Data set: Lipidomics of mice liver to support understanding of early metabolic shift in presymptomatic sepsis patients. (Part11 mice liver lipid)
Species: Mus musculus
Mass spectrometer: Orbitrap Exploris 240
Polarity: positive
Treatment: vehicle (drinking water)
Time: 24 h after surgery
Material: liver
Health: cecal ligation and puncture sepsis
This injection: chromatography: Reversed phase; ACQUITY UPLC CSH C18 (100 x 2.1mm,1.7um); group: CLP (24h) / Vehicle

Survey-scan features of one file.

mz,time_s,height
777.400,373,1.4e5
654.246,374,1.9e5
655.247,374,1.3e5
520.139,374,1.2e5
609.189,375,1.6e5
519.138,375,2.0e5
582.473,376,6.5e5
751.583,376,3.6e5
810.529,376,2.5e5
744.261,377,1.3e6
686.188,377,1.1e6
707.169,377,5.8e5
758.277,377,2.1e5
762.821,377,2.0e5
790.562,377,1.8e5
717.229,377,1.4e5
563.074,377,1.3e5
723.143,377,1.4e6
595.137,377,1.3e6
760.564,377,1.7e5
376.295,377,1.6e5
748.058,377,1.6e5
716.230,377,1.5e5
889.526,377,1.4e5
940.229,377,1.3e5
872.539,378,4.1e5
411.264,378,1.4e5
750.507,379,1.3e6
890.575,379,4.8e5
681.471,379,3.3e5
934.511,379,3.3e5
839.199,379,3.2e5
725.516,379,1.6e5
769.730,379,1.5e5
760.463,379,1.4e5
810.603,379,1.3e5
820.526,379,7.2e5
866.523,379,6.7e5
740.547,379,5.0e5
912.196,379,2.9e5
777.234,379,2.8e5
938.531,379,2.2e5
1002.499,379,2.1e5
777.403,379,1.9e5
361.366,379,1.8e5
242.121,379,1.8e5
941.230,379,1.7e5
856.491,379,1.6e5
966.527,379,1.5e5
802.043,379,1.4e5
739.526,379,1.3e5
726.530,380,1.2e6
836.199,380,1.0e6
865.229,380,4.4e5
864.229,380,4.3e5
873.545,380,3.4e5
410.762,380,2.5e5
776.232,380,2.0e5
996.479,380,1.3e5
862.508,381,2.9e5
935.514,381,2.3e5
819.171,381,2.0e5
924.492,381,1.5e5
902.519,381,1.4e5
239.149,381,1.4e5
820.174,381,1.9e5
918.483,381,1.3e5
856.584,384,1.9e5
450.431,385,2.5e5
627.216,386,5.6e5
629.216,386,1.7e5
654.247,387,1.4e5
522.150,387,1.9e5
761.201,387,1.5e5
628.217,388,3.9e5
626.216,389,9.9e5
760.199,389,1.9e5
560.903,389,1.6e5
762.202,389,1.3e5
892.259,389,1.2e5
786.503,389,4.4e5
226.891,389,1.4e5
760.491,391,1.7e5
808.486,391,1.3e5
670.176,392,3.8e5
708.208,392,2.3e5
652.147,392,2.2e5
803.752,392,1.7e5
758.276,393,1.1e6
612.163,393,1.7e5
452.394,393,1.7e5
763.069,393,1.6e5
581.105,393,1.3e5
301.146,393,1.2e5
685.186,393,1.1e6
728.230,393,6.7e5
716.230,393,6.6e5
563.074,393,4.4e5
840.506,393,2.0e5
777.332,393,1.7e5
350.254,393,1.5e5
614.483,393,1.5e5
762.821,393,1.3e5
533.280,393,1.3e5
792.575,393,1.3e5
748.258,394,4.3e5
579.106,394,3.1e5
671.174,394,2.1e5
580.106,394,2.0e5
376.396,394,1.9e5
570.547,394,1.4e6
798.528,394,6.7e5
651.145,394,4.5e5
350.892,394,3.1e5
653.143,394,2.2e5
866.575,394,1.6e5
816.589,395,4.4e5
814.538,395,3.1e5
730.537,395,3.1e5
777.568,395,1.3e5
1030.430,395,1.2e5
882.600,396,7.5e5
742.561,396,7.3e5
214.918,396,3.2e5
824.542,396,3.1e5
912.196,396,2.9e5
762.559,396,2.7e5
654.332,396,1.8e5
797.580,396,1.5e5
388.731,396,1.5e5
453.343,396,1.3e5
372.244,396,1.3e5
834.587,396,5.1e5
722.514,396,1.5e5
220.935,396,1.4e5
513.416,396,1.3e5
1006.719,396,1.3e5
396.332,396,1.3e5
790.537,397,1.3e6
752.522,397,1.1e6
804.553,397,9.7e5
788.522,397,4.5e5
338.342,397,3.9e5
397.754,397,3.7e5
556.442,397,2.4e5
558.421,397,2.0e5
520.336,397,2.0e5
573.449,397,1.6e5
716.438,397,1.3e5
777.525,398,1.1e6
391.754,398,2.7e5
772.551,398,1.7e5
401.738,398,2.4e5
659.993,398,1.8e5
371.264,399,1.4e6
768.553,399,8.1e5
766.574,399,2.9e5
820.584,399,2.5e5
331.248,400,3.1e5
858.599,400,7.4e5
371.241,400,5.3e5
386.378,400,2.2e5
769.558,401,3.6e5
774.548,402,5.9e5
962.529,402,1.0e6
847.534,403,1.1e6
836.540,403,6.5e5
201.896,404,1.3e6
827.049,405,1.4e6
201.639,405,1.3e6
859.537,405,1.0e6
227.450,406,1.2e6
886.511,406,1.1e6
893.533,407,1.0e6
811.587,408,1.4e6
1262.316,408,1.2e6
860.541,409,8.1e5
927.523,409,7.8e5
962.530,412,1.1e6
958.511,412,7.1e5
864.623,412,6.7e5
926.520,412,4.0e5
1026.497,412,2.7e5
782.070,412,2.2e5
853.249,413,2.3e5
440.358,413,1.9e5
848.516,414,2.0e5
839.052,414,1.9e5
776.232,414,1.9e5
496.421,414,1.8e5
873.549,416,2.3e5
228.105,416,2.0e5
239.149,416,1.2e5
984.526,418,4.3e5
917.540,418,4.2e5
760.628,418,3.2e5
687.220,418,2.6e5
774.565,418,2.3e5
843.571,418,2.2e5
331.248,418,1.9e5
